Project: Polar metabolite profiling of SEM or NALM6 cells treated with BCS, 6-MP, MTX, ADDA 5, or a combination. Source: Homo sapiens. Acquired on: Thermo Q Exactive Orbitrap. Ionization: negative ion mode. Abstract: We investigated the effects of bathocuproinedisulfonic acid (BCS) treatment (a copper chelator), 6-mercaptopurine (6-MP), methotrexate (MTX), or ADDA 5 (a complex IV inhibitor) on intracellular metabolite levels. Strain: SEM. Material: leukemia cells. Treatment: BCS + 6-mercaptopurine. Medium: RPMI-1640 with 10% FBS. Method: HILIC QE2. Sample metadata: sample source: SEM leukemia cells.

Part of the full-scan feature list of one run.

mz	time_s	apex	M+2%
106.042	6	4.6e6	2
106.042	71	4.3e6	-
379.006	113	3.2e8	8
422.997	113	1.1e8	8
226.019	113	9.9e7	4
153.998	113	6.7e7	5
333.014	113	4.2e7	20
306.985	113	3.7e7	8
847.005	113	3.2e7	-
242.013	113	1.7e7	4
255.233	113	1.0e7	2
332.006	113	9.2e6	-
293.176	113	7.0e6	2
349.009	113	6.8e6	9
283.264	113	5.5e6	-
347.035	113	4.7e6	3
364.985	113	4.5e6	16
276.988	113	3.9e6	6
152.990	113	3.7e6	10
275.979	113	3.2e6	-
350.976	114	1.0e7	9
106.042	116	6.4e6	-
109.042	116	2.9e6	-
332.006	119	3.8e6	-
335.017	119	3.7e6	-
226.019	119	4.2e7	4
349.009	119	3.3e6	-
547.963	123	6.3e6	-
192.050	124	3.8e6	-
157.125	124	3.3e6	-
242.177	131	8.5e6	-
302.061	131	6.9e6	-
106.042	132	5.2e6	-
346.051	134	6.4e6	3
268.073	134	3.0e6	-
138.021	138	2.9e6	-
109.042	138	2.9e6	-
80.965	140	2.9e6	-
178.993	141	1.2e7	-
148.995	141	9.3e6	4
193.009	141	3.2e6	-
135.058	143	3.0e8	-
121.042	143	2.1e7	-
155.987	143	1.7e7	32
165.068	143	1.2e7	-
149.037	143	1.1e7	-
237.052	143	9.3e6	-
115.078	143	5.3e6	-
161.037	143	4.7e6	-
236.003	143	4.6e6	4
151.053	143	3.9e6	-
192.013	143	3.5e6	-
133.042	144	3.1e6	-
106.042	146	7.7e6	-
379.007	152	6.7e6	12
381.981	152	4.4e6	9
178.993	153	1.6e7	4
237.052	153	9.4e6	1
106.042	153	5.1e6	-
193.008	153	4.3e6	-
237.052	156	4.0e6	-
182.988	156	3.2e6	-
364.061	160	3.6e6	4
178.993	169	1.3e7	5
193.009	169	3.7e6	-
178.993	178	1.7e7	4
148.995	178	1.2e7	4
193.009	178	4.6e6	-
222.982	178	3.5e6	4
106.042	180	3.8e6	3
259.031	181	5.3e6	-
178.993	187	1.8e7	4
193.009	187	4.9e6	-
222.983	189	2.9e6	5
193.009	200	4.6e6	-
319.970	205	4.2e6	8
106.042	205	4.1e6	-
381.970	206	1.2e7	9
426.937	211	2.4e8	13
458.909	211	4.4e7	18
365.975	211	4.3e7	8
410.960	211	3.7e7	7
338.958	211	2.4e7	12
292.964	211	2.4e7	13
381.970	211	2.3e7	8
148.995	211	1.3e7	5
178.993	211	1.1e7	-
167.995	211	6.4e6	-
170.011	211	4.0e6	-
124.993	211	3.9e6	-
378.988	211	3.8e6	2
80.965	212	3.3e6	-
122.993	215	9.4e6	-
80.965	218	2.9e6	-
184.962	219	6.3e7	-
129.021	219	2.5e7	1
228.951	219	7.9e6	9
101.025	219	5.2e6	-
111.010	219	4.3e6	-
153.994	219	3.5e6	-
153.068	219	3.3e6	-
274.985	221	3.7e6	-
106.042	225	4.5e6	-
110.992	228	2.2e7	-
153.994	228	4.9e6	-
122.993	230	2.5e7	-
428.933	232	1.7e7	-
338.958	232	9.8e6	-
458.909	232	8.4e6	18
365.975	232	7.8e6	10
153.994	232	4.2e6	-
289.954	232	3.6e6	-
156.960	232	3.1e6	-
351.979	235	5.1e6	-
822.913	235	4.3e6	-
106.997	235	3.2e6	-
110.992	237	3.5e7	-
154.964	237	3.4e7	-
245.972	237	6.1e6	-
142.964	237	4.2e6	-
258.090	237	3.7e6	-
121.001	237	2.9e6	-
426.938	238	1.5e8	-
338.958	238	1.1e7	14
429.936	238	3.2e6	-
153.994	238	6.6e6	-
122.992	240	3.5e7	-
257.874	240	3.7e6	-
186.958	243	6.1e6	-
229.959	243	4.1e6	-
258.092	244	4.5e6	-
126.970	246	1.5e7	-
124.000	246	5.8e6	-
106.042	248	3.9e6	-
258.088	248	3.8e6	-
257.872	251	5.3e6	-
258.094	253	5.1e6	-
153.994	254	9.3e6	-
106.042	254	5.4e6	-
94.996	254	3.7e6	-
123.996	256	3.2e6	-
395.172	257	3.2e6	-
395.000	257	2.9e6	-
140.983	257	1.3e7	-
106.997	257	3.8e6	-
167.006	259	3.1e6	-
245.972	260	1.1e7	-
138.003	260	1.0e7	-
212.985	260	7.2e6	-
182.011	260	4.3e6	-
121.001	260	4.1e6	-
641.946	260	3.7e6	-
154.982	260	3.2e6	-
277.944	260	3.2e6	-
257.873	261	7.5e6	-
258.095	261	5.5e6	-
213.983	261	4.5e6	-
258.008	261	3.5e6	-
87.885	261	3.4e6	-
277.990	263	3.0e6	-
258.978	263	1.2e7	-
122.993	264	5.1e7	-
153.994	264	7.5e6	-
351.979	266	1.2e7	-
164.990	266	4.6e6	-
790.941	269	2.2e8	22
87.885	269	1.0e7	-
124.000	269	8.9e6	-
306.967	269	5.4e6	-
277.990	269	4.2e6	-
202.988	269	4.1e6	-
394.931	269	3.5e6	-
394.944	272	8.4e6	-
189.993	272	5.7e6	-
395.173	272	4.4e6	-
257.876	272	4.1e6	-
382.966	272	3.8e6	-
257.955	272	3.7e6	-
259.971	272	3.7e6	-
153.994	274	8.4e6	-
106.997	274	5.9e6	-
110.992	276	7.1e7	-
276.988	276	4.4e7	-
257.871	276	9.5e6	-
309.985	276	8.7e6	-
87.885	276	6.8e6	-
307.004	276	5.2e6	-
258.004	276	4.2e6	-
278.984	276	3.9e6	-
198.003	276	3.7e6	-
214.996	276	3.6e6	-
261.974	276	3.2e6	-
398.957	276	2.9e6	-
277.944	277	5.3e6	-
625.951	277	5.2e6	-
492.932	280	3.5e6	-
258.095	280	3.5e6	-
153.994	282	9.4e6	-
352.971	282	6.9e6	-
258.091	283	8.2e6	-
